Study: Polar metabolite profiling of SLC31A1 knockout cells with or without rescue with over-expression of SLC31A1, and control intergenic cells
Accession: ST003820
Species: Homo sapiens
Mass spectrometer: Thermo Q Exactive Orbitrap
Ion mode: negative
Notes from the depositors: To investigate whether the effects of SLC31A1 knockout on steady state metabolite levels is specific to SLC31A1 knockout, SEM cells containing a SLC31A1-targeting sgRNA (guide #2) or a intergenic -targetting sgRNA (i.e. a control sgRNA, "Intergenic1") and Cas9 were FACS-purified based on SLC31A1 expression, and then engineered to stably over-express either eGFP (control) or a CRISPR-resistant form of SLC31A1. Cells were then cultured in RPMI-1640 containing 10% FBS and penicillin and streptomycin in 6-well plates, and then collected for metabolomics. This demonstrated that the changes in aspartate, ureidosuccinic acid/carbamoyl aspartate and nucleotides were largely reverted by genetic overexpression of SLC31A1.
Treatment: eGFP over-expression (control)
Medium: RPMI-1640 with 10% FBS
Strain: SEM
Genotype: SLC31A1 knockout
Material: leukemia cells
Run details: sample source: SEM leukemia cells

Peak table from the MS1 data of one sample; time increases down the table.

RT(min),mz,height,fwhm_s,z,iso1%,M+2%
7.27,294.179,3.3e5,73,-,-,-
7.29,333.058,1.0e6,8,1,14,15
7.29,395.000,6.9e5,27,-,-,-
7.29,341.044,4.9e5,7,-,-,-
7.29,86.025,3.7e5,21,-,-,-
7.29,586.993,3.7e5,12,-,-,-
7.32,191.020,2.8e6,14,1,8,-
7.32,129.019,1.8e6,16,-,-,-
7.32,229.986,1.7e6,38,-,-,-
7.32,335.015,1.1e6,17,-,-,-
7.32,232.925,5.6e5,5,-,-,-
7.32,395.008,4.4e5,6,-,-,-
7.32,167.994,4.3e5,22,-,-,-
7.32,337.059,3.8e5,9,-,-,-
7.32,187.098,3.4e5,14,-,-,-
7.32,460.961,3.3e5,27,-,-,-
7.32,372.971,3.2e5,11,-,-,-
7.32,321.985,3.2e5,3,-,-,-
7.34,138.020,3.6e6,13,-,-,-
7.34,204.051,2.4e6,13,1,11,-
7.34,96.977,9.1e5,8,-,-,-
7.34,148.994,8.3e5,11,-,-,-
7.34,155.046,8.0e5,22,-,-,-
7.34,394.931,7.1e5,25,-,-,-
7.34,185.057,4.6e5,17,-,-,-
7.34,125.036,3.3e5,16,-,-,-
7.34,135.986,3.1e5,33,-,-,-
7.36,294.994,9.3e5,10,-,-,-
7.37,233.030,3.6e6,10,1,9,-
7.37,298.003,2.6e6,14,1,14,5
7.37,548.969,2.0e6,10,1,22,12
7.37,245.039,1.9e6,19,-,-,-
7.37,252.921,4.9e5,9,-,-,-
7.37,270.967,4.0e5,13,-,-,-
7.37,487.023,3.4e5,7,-,-,-
7.40,114.060,4.4e5,10,-,-,-
7.40,245.015,3.7e5,10,-,-,-
7.40,299.966,3.5e5,19,-,-,-
7.42,458.903,3.4e6,19,-,-,-
7.42,288.918,2.0e6,65,-,-,-
7.42,460.901,1.7e6,20,-,-,-
7.42,127.051,7.5e5,21,-,-,-
7.42,215.020,6.6e5,24,-,-,-
7.42,505.068,5.3e5,14,1,25,-
7.42,291.025,4.7e5,14,1,10,-
7.42,379.123,4.5e5,21,-,-,-
7.42,335.025,3.2e5,10,-,-,-
7.44,297.912,1.8e6,19,1,15,-
7.44,432.944,5.5e5,12,1,30,-
7.45,139.999,6.5e5,14,-,-,-
7.45,325.044,3.9e5,11,-,-,-
7.45,114.052,3.6e5,6,-,-,-
7.45,154.996,3.6e5,6,-,-,-
7.45,338.958,3.0e5,14,-,-,-
7.47,495.893,2.0e6,23,-,-,-
7.47,496.887,8.6e5,23,-,-,-
7.48,80.965,1.5e6,13,-,-,-
7.48,100.986,7.1e5,83,-,-,-
7.48,197.977,3.8e5,22,-,-,-
7.50,394.987,1.1e6,10,-,-,-
7.50,148.994,7.6e5,8,-,-,-
7.50,305.052,6.4e5,13,-,-,-
7.50,231.051,4.2e5,20,-,-,-
7.50,199.991,4.2e5,33,-,-,-
7.50,163.113,3.5e5,83,-,-,-
7.53,272.883,1.0e6,12,1,24,15
7.53,195.906,7.0e5,13,-,-,-
7.53,402.026,3.5e5,10,-,-,-
7.55,275.041,2.2e6,11,1,10,-
7.56,151.061,2.7e6,17,1,7,-
7.56,792.937,2.1e6,24,1,38,-
7.56,111.020,1.5e6,13,-,-,-
7.56,428.932,6.8e5,24,-,-,-
7.56,344.986,4.7e5,8,-,-,-
7.56,260.058,4.2e5,12,-,-,-
7.56,153.991,3.7e5,17,-,-,-
7.56,173.009,3.0e5,21,-,-,-
7.58,305.032,1.3e6,3,-,-,-
7.58,531.969,4.8e5,14,-,-,-
7.58,321.064,4.1e5,3,-,-,-
7.58,492.897,4.0e5,22,-,-,-
7.58,274.001,3.2e5,5,-,-,-
7.58,265.074,3.0e6,7,1,9,-
7.58,76.970,2.9e6,27,-,-,-
7.58,163.025,1.6e6,29,-,-,-
7.58,626.953,8.7e5,24,-,-,-
7.58,169.008,5.4e5,89,-,-,-
7.58,627.946,4.8e5,25,-,-,-
7.58,784.151,3.8e5,16,-,-,-
7.58,136.994,3.8e5,24,-,-,-
7.58,198.954,3.5e5,30,-,-,-
7.58,183.041,3.3e5,37,-,-,-
7.58,212.076,3.0e5,16,-,-,-
7.61,203.037,1.1e6,25,-,-,-
7.61,264.077,9.0e5,5,1,16,28
7.61,181.992,8.9e5,78,-,-,-
7.61,221.047,7.8e5,13,-,-,-
7.61,138.002,4.4e5,54,-,-,-
7.61,202.049,3.9e5,10,-,-,-
7.61,285.054,3.7e5,8,-,-,-
7.61,261.981,3.2e5,4,-,-,-
7.61,395.173,3.1e5,25,-,-,-
7.61,403.555,3.0e5,5,-,-,-
7.64,277.037,2.0e6,12,1,10,-
7.64,207.997,8.8e5,24,-,-,-
7.64,189.021,8.4e5,16,-,-,-
7.64,189.091,5.5e5,13,-,-,-
7.64,276.041,4.9e5,13,-,-,-
7.64,204.088,3.4e5,13,-,-,-
7.64,179.056,3.2e5,83,-,-,-
7.64,202.041,3.1e5,10,-,-,-
7.66,275.022,1.0e6,22,-,-,-
7.66,233.047,6.8e5,20,-,-,-
7.66,285.974,5.3e5,23,-,-,-
7.66,301.085,5.0e5,12,-,-,-
7.66,230.048,3.5e5,8,-,-,-
7.66,283.264,3.3e5,53,-,-,-
7.66,219.119,3.2e5,6,-,-,-
7.69,105.016,1.6e6,10,-,-,-
7.69,297.009,1.5e6,21,1,10,-
7.69,105.024,7.6e5,8,-,-,-
7.69,337.059,6.9e5,17,1,5,-
7.69,214.036,3.4e5,14,-,-,-
7.69,296.013,3.4e5,18,-,-,-
7.71,330.980,8.5e5,18,1,6,-
7.72,107.024,2.0e6,18,-,-,-
7.72,131.016,1.4e6,22,-,-,-
7.72,105.015,7.8e5,8,-,-,-
7.72,214.017,6.9e5,21,-,-,-
7.72,104.991,4.6e5,10,-,-,-
7.74,105.023,1.9e6,18,-,-,-
7.74,187.072,1.8e6,16,-,-,-
7.74,105.022,1.3e6,18,-,-,-
7.74,275.958,1.2e6,19,-,-,-
7.74,219.017,7.4e5,16,-,-,-
7.74,223.046,4.5e5,19,-,-,-
7.74,105.048,4.2e5,11,-,-,-
7.74,274.026,3.5e5,12,-,-,-
7.74,303.985,3.3e5,21,-,-,-
7.77,274.038,1.1e6,20,-,-,-
7.77,204.945,3.7e5,21,-,-,-
7.77,130.019,3.1e5,19,-,-,-
7.80,304.981,1.3e6,24,-,-,-
7.80,307.048,1.1e6,22,-,-,-
7.80,100.934,5.4e5,18,-,-,-
7.80,318.064,4.3e5,14,1,21,-
7.80,101.005,3.4e5,18,-,-,-
7.80,273.041,3.3e5,19,-,-,-
7.80,147.030,3.2e5,6,-,-,-
7.80,104.992,3.0e5,8,-,-,-
7.82,286.971,2.0e6,24,1,10,-
7.82,233.030,6.6e5,13,-,-,-
7.82,197.977,3.1e5,6,-,-,-
7.84,320.043,4.4e5,21,-,-,-
7.88,304.048,1.2e6,17,-,-,-
7.88,306.064,6.2e5,12,1,20,-
7.88,220.046,4.1e5,8,-,-,-
7.88,555.998,3.4e5,28,-,-,-
7.90,96.978,1.3e6,51,-,-,-
7.90,187.942,6.1e5,26,-,-,-
7.90,151.997,4.0e5,29,-,-,-
7.90,96.985,3.6e5,42,-,-,-
7.90,303.052,3.4e5,14,-,-,-
7.90,117.929,3.1e5,35,-,-,-
7.90,121.030,3.1e5,35,-,-,-
7.90,578.931,3.0e5,19,-,-,-
7.93,76.970,2.8e6,13,-,-,-
7.93,116.929,2.6e6,45,-,-,-
7.93,251.041,5.2e5,18,-,-,-
7.93,162.041,4.5e5,11,-,-,-
7.93,191.039,4.1e5,32,-,-,-
7.96,289.961,6.7e5,25,-,-,-
7.96,148.994,5.4e5,10,-,-,-
7.96,492.897,4.6e5,30,-,-,-
7.96,292.073,4.3e5,11,-,-,-
7.96,217.035,4.3e5,16,-,-,-
7.96,287.923,4.0e5,53,-,-,-
7.96,186.041,3.7e5,19,-,-,-
7.97,295.885,3.9e5,26,-,-,-
7.98,293.069,2.1e6,10,1,8,-
7.98,172.958,1.8e6,76,-,-,-
7.98,248.046,1.5e6,11,-,-,-
7.98,196.029,8.2e5,34,-,-,-
7.98,232.925,6.0e5,4,-,-,-
7.98,403.061,3.5e5,17,-,-,-
8.00,247.027,1.0e6,13,-,-,-
8.01,460.961,8.0e5,24,1,23,14
8.01,198.954,3.7e5,27,-,-,-
8.01,196.903,3.6e5,18,-,-,-
8.04,103.004,2.7e6,14,-,-,-
8.04,195.906,1.2e6,24,1,10,-
8.04,426.955,1.0e6,24,1,20,-
8.04,379.979,4.9e5,27,-,-,-
8.04,220.046,3.7e5,10,-,-,-
8.04,86.025,3.2e5,34,-,-,-
8.05,253.093,4.0e5,16,-,-,-
8.06,323.079,1.0e6,8,1,13,-
8.06,316.981,5.4e5,13,-,-,-
8.06,459.907,4.8e5,27,-,-,-
8.06,334.991,3.3e5,6,-,-,-
8.08,403.556,6.5e5,16,-,-,-
8.09,160.025,1.4e6,40,-,-,-
8.09,192.051,1.3e6,27,-,-,-
8.09,277.944,9.4e5,27,1,11,-
8.09,808.120,7.6e5,14,1,28,-
8.09,273.883,6.0e5,15,-,-,-
8.09,102.056,4.2e5,26,-,-,-
8.09,245.971,3.0e5,22,-,-,-
8.12,272.883,2.5e6,20,-,-,-
8.12,192.911,4.8e5,24,-,-,-
8.12,336.075,3.7e5,13,-,-,-
8.12,561.988,3.1e5,14,1,34,-
8.12,314.966,3.1e5,12,-,-,-
8.12,350.861,3.0e5,8,-,-,-
8.12,173.093,3.0e5,16,-,-,-
8.14,297.912,2.1e6,30,-,-,-
8.14,496.887,8.5e5,33,1,22,-
8.14,402.992,5.5e5,13,-,-,-
8.14,148.994,4.9e5,27,-,-,-
8.14,162.041,4.9e5,30,-,-,-
8.14,197.977,3.5e5,24,-,-,-
8.17,154.015,2.2e6,37,-,-,-
8.17,229.959,6.6e5,19,-,-,-
8.17,130.087,5.2e5,26,-,-,-
8.17,187.025,4.8e5,27,-,-,-
8.20,95.980,1.9e6,84,-,-,-
8.20,351.074,9.6e5,8,1,15,-
8.20,125.007,3.6e5,32,-,-,-
8.20,266.002,3.6e5,3,-,-,-
8.20,110.025,3.4e5,30,-,-,-
8.20,298.913,3.1e5,26,-,-,-
8.22,76.970,3.0e6,26,-,-,-
8.22,329.902,1.8e6,37,1,16,-
8.22,362.054,8.2e5,11,1,15,11
8.22,154.996,3.2e5,18,-,-,-
8.22,232.925,3.0e5,9,-,-,-
8.24,440.964,3.1e5,8,-,-,-
8.25,287.052,1.7e6,22,-,-,-
8.25,344.976,1.3e6,11,1,12,-
8.25,593.960,1.1e6,14,-,-,-
8.28,88.004,2.2e6,29,-,-,-
8.28,204.051,1.3e6,40,-,-,-
8.28,200.950,8.0e5,19,-,-,-
8.28,328.014,6.8e5,12,1,18,-
8.28,245.947,6.1e5,13,-,-,-
8.28,261.042,3.7e5,11,-,-,-
8.28,395.008,3.1e5,6,-,-,-
8.28,395.063,3.0e5,12,-,-,-
8.29,349.014,1.1e6,13,-,-,-
8.29,391.970,7.5e5,13,-,-,-
8.29,394.081,4.0e5,10,1,30,-
8.30,222.062,1.1e6,9,-,-,-
8.30,305.025,8.8e5,13,-,-,-
8.30,201.041,7.3e5,26,-,-,-
8.30,291.053,5.2e5,17,1,17,-
8.30,164.039,4.9e5,11,-,-,-
8.30,170.053,3.6e5,13,-,-,-
8.30,154.996,3.4e5,10,-,-,-
8.33,323.043,1.6e6,14,1,10,-
8.33,332.043,1.1e6,18,-,-,-
8.33,272.022,1.0e6,15,-,-,-
8.33,333.028,6.7e5,15,-,-,-
8.33,154.947,6.5e5,37,-,-,-
8.33,335.022,3.9e5,17,-,-,-
8.35,304.036,1.5e6,15,-,-,-
8.35,335.073,4.1e5,11,-,-,-
8.35,275.022,3.0e5,16,-,-,-
8.35,365.084,1.7e6,11,1,28,2
8.35,262.950,1.7e6,15,1,14,-
8.35,372.074,1.4e6,10,-,-,-
8.35,232.939,1.1e6,13,-,-,-
8.35,300.977,8.3e5,7,-,-,-
8.35,236.988,6.2e5,25,-,-,-
8.35,319.029,5.3e5,12,-,-,-
8.35,293.032,4.1e5,7,-,-,-
8.35,135.018,3.8e5,13,-,-,-
8.35,80.012,3.7e5,38,-,-,-
8.38,181.072,1.3e6,14,-,-,-
8.38,123.902,8.6e5,11,-,-,-
8.38,157.062,6.5e5,11,-,-,-
8.38,170.939,6.3e5,16,-,-,-
8.38,353.090,5.7e5,11,1,25,-
8.38,125.900,4.7e5,8,-,-,-
8.38,411.097,4.6e5,6,-,-,-
8.38,374.089,3.7e5,9,-,-,-
8.38,404.951,3.7e5,6,-,-,-
8.38,100.934,3.2e5,21,-,-,-
8.40,375.085,1.7e6,6,1,14,-
8.40,641.016,3.1e5,8,1,63,-
8.41,344.079,1.7e6,6,-,-,-
8.41,109.041,7.7e5,11,-,-,-
8.41,363.975,7.7e5,11,-,-,-
8.41,325.095,4.6e5,10,-,-,-
8.43,304.048,2.0e6,16,-,-,-
8.43,211.001,1.8e6,13,-,-,-
8.43,167.021,9.9e5,11,-,-,-
8.43,279.069,8.6e5,3,-,-,-
8.43,307.066,7.6e5,5,-,-,-
8.43,297.883,6.4e5,12,-,-,-
8.43,389.067,4.8e5,10,-,-,-
8.43,431.058,4.0e5,6,-,-,-
8.43,307.072,3.6e5,16,-,-,-
8.46,338.078,2.6e6,11,-,-,-
8.46,172.955,4.3e5,11,-,-,-
8.48,309.045,3.0e5,10,-,-,-
8.49,199.805,1.3e6,14,-,-,-
8.49,664.119,1.3e6,12,1,19,-
8.49,165.048,1.1e6,6,-,-,-
8.49,157.012,8.9e5,6,-,-,-
8.49,323.060,5.8e5,7,-,-,-
8.49,178.844,4.0e5,10,-,-,-
8.49,234.955,3.8e5,14,-,-,-
8.49,279.180,3.3e5,10,-,-,-
8.51,293.049,1.1e6,8,-,-,-
8.51,135.024,3.6e6,8,-,-,-
8.51,313.023,3.0e6,8,1,10,-
8.51,197.808,2.7e6,13,-,-,-
8.51,135.023,2.0e6,11,-,-,-
8.51,279.032,1.1e6,8,-,-,-
8.51,307.066,1.1e6,13,-,-,-
8.51,343.034,1.1e6,8,-,-,-
8.51,351.055,8.4e5,8,-,-,-
8.51,278.072,7.1e5,6,-,-,-
8.51,135.012,6.4e5,8,-,-,-
8.51,229.959,6.4e5,14,-,-,-
8.51,303.052,5.7e5,12,-,-,-
8.51,274.038,5.0e5,11,-,-,-
8.51,234.062,4.7e5,8,-,-,-
8.51,279.000,4.5e5,5,-,-,-
8.51,381.990,4.2e5,5,-,-,-
8.51,277.996,3.2e5,8,-,-,-
8.51,342.022,3.1e5,5,-,-,-
8.51,418.996,3.0e5,6,-,-,-
8.54,279.069,2.5e6,7,-,-,-
8.54,117.019,2.4e6,16,-,-,-
8.54,195.811,2.3e6,13,-,-,-
8.54,244.027,1.5e6,14,-,-,-
8.54,185.969,8.9e5,16,-,-,-
8.54,391.001,3.8e5,8,-,-,-
8.57,341.018,2.0e6,13,-,-,-
8.57,271.067,2.0e6,7,-,-,-
8.57,279.074,1.4e6,7,-,-,-
8.57,192.988,1.2e6,10,-,-,-
8.57,329.073,1.1e6,9,-,-,-
8.57,349.039,7.8e5,13,-,-,-
8.57,278.073,7.1e5,5,-,-,-
8.57,279.176,6.5e5,10,-,-,-
8.57,453.087,5.1e5,9,-,-,-
8.57,237.125,4.6e5,5,-,-,-
8.57,293.069,4.1e5,8,-,-,-
8.57,371.029,3.7e5,11,-,-,-
8.59,423.077,7.9e5,11,-,-,-
8.59,369.013,5.0e5,17,-,-,-
8.59,327.057,2.0e6,9,-,-,-
8.59,101.024,1.6e6,10,-,-,-
8.59,163.017,1.5e6,11,-,-,-
8.59,319.028,6.1e5,5,-,-,-
8.59,76.764,5.5e5,10,-,-,-
8.59,357.031,5.2e5,5,-,-,-
8.59,135.039,4.6e5,14,-,-,-
8.59,312.071,3.8e5,3,-,-,-
8.59,324.062,3.7e5,6,-,-,-
8.59,322.981,3.4e5,3,-,-,-
8.61,422.080,5.4e5,8,-,-,-
8.61,347.043,3.9e5,6,-,-,-
8.62,169.025,2.5e6,8,-,-,-
8.62,249.042,2.4e6,8,-,-,-
8.62,203.037,2.1e6,6,-,-,-
8.62,134.865,2.0e6,10,-,-,-
8.62,262.062,1.6e6,7,-,-,-
8.62,247.027,1.5e6,6,-,-,-
8.62,380.986,1.3e6,26,-,-,-
8.62,136.863,1.2e6,29,-,-,-
8.62,291.053,1.2e6,8,-,-,-
8.62,232.051,1.1e6,6,-,-,-
8.62,451.071,8.8e5,6,-,-,-
8.62,294.052,8.7e5,6,-,-,-
8.62,299.062,8.7e5,8,-,-,-
8.62,293.032,8.2e5,5,-,-,-
8.62,262.038,7.2e5,5,-,-,-
8.62,353.054,7.1e5,5,-,-,-
8.62,112.999,6.9e5,22,-,-,-
8.62,461.005,6.2e5,5,-,-,-
8.62,248.046,6.2e5,8,-,-,-
8.62,127.999,6.0e5,14,-,-,-
8.62,403.036,5.8e5,5,-,-,-
8.62,231.032,5.1e5,3,-,-,-
8.62,412.041,4.4e5,5,-,-,-
8.62,450.075,3.4e5,5,-,-,-
8.62,593.941,3.3e5,10,-,-,-
8.62,381.034,3.2e5,7,-,-,-
8.64,323.043,3.5e6,5,-,-,-
8.64,382.030,1.7e6,5,-,-,-
8.64,261.042,1.1e6,6,-,-,-
8.64,322.047,6.7e5,6,-,-,-
8.64,325.059,6.4e5,10,-,-,-
8.65,790.938,3.1e6,27,1,36,-
8.65,411.022,2.9e6,5,1,8,-
8.65,161.026,2.7e6,16,-,-,-
8.65,167.045,1.7e6,19,-,-,-
